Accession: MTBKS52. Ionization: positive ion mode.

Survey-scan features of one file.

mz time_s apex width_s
115.963 662 2.0e1 5
114.075 662 3.0e0 6
169.979 663 1.0e1 4
479.295 663 3.3e1 7
505.255 663 3.0e1 4
154.988 663 1.7e1 10
159.977 664 1.0e1 6
109.020 664 3.0e0 3
335.254 665 9.1e0 5
139.988 665 3.1e1 8
115.968 665 2.0e1 8
140.957 665 5.3e0 4
130.967 666 2.7e1 5
117.962 666 9.1e0 6
291.183 666 7.1e0 5
632.201 666 1.9e1 6
561.266 666 1.7e1 4
182.194 666 3.0e0 3
130.008 667 8.4e0 4
112.517 667 1.4e1 10
153.985 667 1.1e1 8
187.958 667 3.0e0 5
111.675 668 3.0e0 4
143.961 668 2.4e1 5
139.025 668 4.1e0 6
112.959 669 1.2e1 4
101.505 669 5.1e0 6
154.992 669 2.0e1 3
157.999 669 1.5e1 6
186.956 670 3.5e1 3
602.254 670 6.2e0 5
147.932 670 4.8e0 5
121.093 670 3.2e0 4
130.964 670 2.5e1 5
635.212 670 2.2e1 4
143.042 670 3.0e0 4
113.518 670 3.0e0 5
625.155 670 3.0e0 3
100.507 671 2.8e1 5
412.211 671 7.1e0 10
102.126 671 6.5e0 4
597.292 671 6.1e0 3
236.940 672 5.1e0 4
174.968 672 4.1e0 3
301.904 672 3.0e0 3
184.984 672 2.8e1 6
111.519 672 2.7e1 36
523.284 672 1.9e1 2
353.263 673 4.0e1 4
113.019 673 1.6e1 7
145.926 673 8.5e0 7
562.281 673 5.1e0 5
186.960 674 4.2e1 6
140.958 674 7.1e0 4
467.119 675 1.1e1 4
144.984 675 8.1e0 8
353.274 676 3.3e1 3
100.012 676 1.2e1 6
139.991 677 3.4e1 7
527.241 677 2.7e1 11
559.168 677 2.3e1 6
184.987 678 3.2e1 7
149.023 678 5.1e0 6
158.005 678 1.9e1 5
259.212 678 1.5e1 3
469.128 678 8.7e0 3
282.907 678 5.1e0 7
141.961 679 3.7e1 4
110.018 679 3.4e1 38
223.995 679 1.0e1 4
130.002 679 7.6e0 5
128.951 680 2.7e1 12
115.965 680 2.2e1 7
1009.494 680 7.1e0 6
113.963 680 3.5e1 4
507.265 680 2.3e1 7
130.005 680 5.4e0 5
241.884 681 1.7e1 7
480.286 682 2.1e1 2
140.994 682 1.7e1 5
637.200 682 1.4e1 3
171.996 682 1.1e1 5
241.206 682 7.1e0 5
500.299 683 6.1e0 4
128.953 683 2.9e1 19
113.014 683 1.9e1 5
101.067 683 1.1e1 4
130.968 684 2.6e1 12
140.956 684 9.1e0 5
620.229 684 4.1e0 3
100.011 684 1.2e1 5
240.104 684 1.1e1 4
171.990 685 6.9e0 9
635.203 686 3.0e1 4
633.204 686 2.3e1 3
561.298 686 1.3e1 6
546.789 686 6.1e0 3
489.266 687 1.7e1 6
101.076 687 1.0e1 5
469.234 688 4.0e1 4
